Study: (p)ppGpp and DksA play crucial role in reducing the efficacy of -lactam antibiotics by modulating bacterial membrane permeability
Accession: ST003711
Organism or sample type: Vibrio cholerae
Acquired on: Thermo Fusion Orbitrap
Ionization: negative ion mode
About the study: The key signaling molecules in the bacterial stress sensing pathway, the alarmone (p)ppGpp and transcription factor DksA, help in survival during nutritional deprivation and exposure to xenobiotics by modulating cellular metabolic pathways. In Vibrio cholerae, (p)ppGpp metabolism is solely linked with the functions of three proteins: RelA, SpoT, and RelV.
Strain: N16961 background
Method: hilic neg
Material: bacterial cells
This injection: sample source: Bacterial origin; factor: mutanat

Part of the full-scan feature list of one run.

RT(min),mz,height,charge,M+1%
6.93,488.8129,7.0e3,-,-
6.93,172.9578,7.0e3,-,-
6.93,354.8595,6.1e3,-,-
6.93,608.8371,5.9e3,-,-
6.93,119.9468,5.5e3,-,-
6.93,408.8284,5.3e3,-,-
6.93,167.9832,5.2e3,-,-
6.93,310.8514,5.2e3,-,-
6.93,212.8741,5.1e3,-,-
6.96,167.8775,1.7e4,-,-
6.96,178.8429,1.5e4,-,-
6.96,174.9924,1.5e4,-,-
6.96,236.9186,1.3e4,-,-
6.96,346.7886,9.1e3,-,-
6.96,151.0611,8.4e3,-,-
6.96,94.9804,8.0e3,-,-
6.96,600.7667,7.6e3,-,-
6.96,223.0824,6.4e3,-,-
6.96,602.7641,6.1e3,-,-
6.96,112.0402,6.0e3,-,-
6.96,418.3259,6.0e3,-,-
6.96,241.1810,5.8e3,-,-
6.96,110.8999,4.9e3,-,-
6.99,278.9293,2.4e4,-,-
6.99,134.9256,1.4e4,-,-
6.99,334.8958,9.7e3,-,-
6.99,370.8151,8.5e3,-,-
6.99,424.8023,8.4e3,-,-
6.99,272.8381,6.4e3,-,-
6.99,92.0252,5.9e3,-,-
6.99,171.8742,5.7e3,-,-
6.99,112.9991,5.6e3,-,-
6.99,542.7428,5.3e3,-,-
6.99,328.8227,5.1e3,-,-
6.99,156.0012,4.9e3,-,-
7.02,252.8926,6.0e4,-,-
7.02,114.9801,5.2e4,-,-
7.02,296.8825,3.4e4,-,-
7.02,270.8588,3.4e4,-,-
7.02,236.8613,2.4e4,-,-
7.02,432.8154,2.4e4,-,-
7.02,334.8384,2.1e4,-,-
7.02,160.9492,2.0e4,-,-
7.02,370.8334,1.6e4,-,-
7.02,272.8562,1.6e4,-,-
7.02,169.8771,1.5e4,-,-
7.02,116.9594,1.4e4,-,-
7.02,326.8252,1.2e4,-,-
7.02,530.7927,1.2e4,-,-
7.02,468.8103,1.2e4,-,-
7.02,228.8481,1.0e4,-,-
7.02,254.8908,9.5e3,-,-
7.02,124.0402,7.9e3,-,-
7.02,528.8319,7.7e3,-,-
7.02,336.8541,7.3e3,-,-
7.05,134.0471,3.8e4,-,-
7.05,350.8696,3.6e4,-,-
7.05,394.8595,3.4e4,-,-
7.05,286.8901,3.3e4,-,-
7.05,224.1657,1.6e4,-,-
7.05,316.8640,1.0e4,-,-
7.05,352.8679,1.0e4,-,-
7.05,450.8449,8.4e3,-,-
7.05,396.8576,8.0e3,-,-
7.05,272.8744,5.8e3,-,-
7.08,378.8646,5.3e4,-,-
7.08,280.8876,4.6e4,-,-
7.08,590.8145,1.8e4,-,-
7.08,143.9704,1.4e4,-,-
7.08,726.7466,9.8e3,-,-
7.08,396.8765,8.7e3,-,-
7.08,592.8117,8.4e3,-,-
7.08,144.9544,7.8e3,-,-
7.08,120.9276,7.5e3,-,-
7.08,370.8514,7.3e3,-,-
7.11,134.9433,6.5e4,-,-
7.11,672.7959,6.3e4,-,-
7.11,324.9138,5.2e4,-,-
7.11,476.8415,5.1e4,-,-
7.11,356.9413,4.3e4,-,-
7.11,536.8814,4.2e4,-,-
7.11,396.8939,4.2e4,-,-
7.11,426.8776,3.8e4,-,-
7.11,384.8671,3.8e4,-,-
7.11,242.9505,3.6e4,-,-
7.11,494.8708,3.5e4,-,-
7.11,330.8981,3.5e4,-,-
7.11,139.9755,3.4e4,-,-
7.11,650.8538,3.3e4,-,-
7.11,422.8908,3.1e4,-,-
7.11,576.8168,3.0e4,-,-
7.11,354.9246,2.7e4,-,-
7.11,448.8468,2.7e4,-,-
7.11,482.8441,2.6e4,-,-
7.11,428.8751,2.4e4,-,-
7.11,492.8371,2.2e4,-,-
7.11,526.8340,2.2e4,-,-
7.11,536.8633,2.1e4,-,-
7.11,662.7668,2.1e4,-,-
7.11,478.8399,2.0e4,-,-
7.11,386.8648,2.0e4,-,-
7.11,484.8417,1.9e4,-,-
7.11,118.9306,1.9e4,-,-
7.11,454.8996,1.9e4,-,-
7.11,546.8239,1.7e4,-,-
7.11,212.9574,1.7e4,-,-
7.11,380.8626,1.7e4,-,-
7.11,664.7649,1.6e4,-,-
7.11,230.9235,1.6e4,-,-
7.11,288.8876,1.4e4,-,-
7.11,226.9367,1.3e4,-,-
7.11,624.8111,1.3e4,-,-
7.11,256.9473,1.2e4,-,-
7.11,187.0014,1.1e4,-,-
7.11,760.7437,1.1e4,-,-
7.11,560.8030,9.9e3,-,-
7.11,646.7979,9.7e3,-,-
7.11,282.8857,9.4e3,-,-
7.11,582.8190,8.1e3,-,-
7.11,160.9679,7.6e3,-,-
7.11,100.9645,7.4e3,-,-
7.11,414.8414,6.7e3,-,-
7.11,722.7879,6.6e3,-,-
7.14,157.0140,5.9e4,2,25
7.14,156.9663,5.8e4,-,-
7.14,454.9177,3.6e4,-,-
7.14,157.0113,2.6e4,-,-
7.14,438.8862,1.3e4,-,-
7.14,156.8749,1.0e4,-,-
7.23,178.9726,6.2e4,-,-
7.23,658.9551,2.4e4,-,-
7.23,143.9912,2.4e4,-,-
7.23,238.9682,1.9e4,-,-
7.26,102.9567,3.2e4,-,-
7.26,402.9744,2.9e4,-,-
7.26,314.9690,2.5e4,-,-
7.26,802.9540,2.3e4,-,-
7.26,682.9736,1.9e4,-,-
7.26,512.9724,1.7e4,-,-
7.29,282.9580,5.7e4,-,-
7.29,702.9711,4.9e4,-,-
7.29,194.9886,4.1e4,-,-
7.29,140.5738,3.9e4,-,-
7.29,166.9937,3.7e4,-,-
7.29,620.9675,3.3e4,-,-
7.29,260.9760,3.1e4,-,-
7.29,446.9639,3.1e4,-,-
7.29,550.9494,2.9e4,-,-
7.29,84.9905,2.9e4,-,-
7.29,722.9658,2.6e4,-,-
7.29,830.9491,2.6e4,-,-
7.29,600.9708,2.5e4,-,-
7.29,528.9670,2.4e4,-,-
7.29,764.9774,2.1e4,-,-
7.31,364.9792,6.4e4,-,-
7.31,553.9882,5.4e4,-,-
7.31,669.4793,5.2e4,-,-
7.31,364.9610,4.9e4,-,-
7.31,687.0073,4.6e4,-,-
7.31,661.9699,4.4e4,-,-
7.31,198.9756,4.3e4,-,-
7.31,545.9727,3.8e4,-,-
7.31,878.9604,3.6e4,-,-
7.31,803.9625,3.6e4,2,56
7.31,643.9840,3.6e4,-,-
7.31,579.9663,3.4e4,-,-
7.31,825.9765,3.3e4,-,-
7.31,606.9707,3.2e4,-,-
7.31,751.9841,2.9e4,-,-
7.31,348.9663,2.8e4,-,-
7.31,758.9675,2.1e4,-,-
7.31,769.0093,2.1e4,-,-
7.31,662.4715,1.5e4,-,-
7.31,868.9255,1.4e4,-,-
7.37,802.0150,5.1e4,-,-
7.37,567.9859,4.7e4,-,-
7.37,446.9820,4.3e4,-,-
7.37,879.5461,4.2e4,-,-
7.37,635.9921,3.7e4,-,-
7.37,996.9901,3.7e4,-,-
7.37,732.4940,3.4e4,-,-
7.37,796.9577,3.1e4,-,-
7.37,767.9799,3.0e4,-,-
7.37,721.9596,3.0e4,-,-
7.37,967.9689,2.7e4,-,-
7.37,755.9542,2.7e4,-,-
7.37,182.0128,2.7e4,-,-
7.37,688.9736,2.6e4,-,-
7.37,144.0244,2.6e4,-,-
7.37,691.4924,2.5e4,-,-
7.37,994.9561,2.5e4,-,-
7.37,265.0168,2.3e4,-,-
7.37,430.9691,2.3e4,-,-
7.37,995.0437,2.1e4,-,-
7.37,960.9645,2.1e4,-,-
7.37,676.9935,2.0e4,-,-
7.37,546.9623,1.8e4,-,-
7.37,266.9631,1.8e4,-,-
7.37,617.2246,1.5e4,-,-
7.40,944.0088,6.5e4,-,-
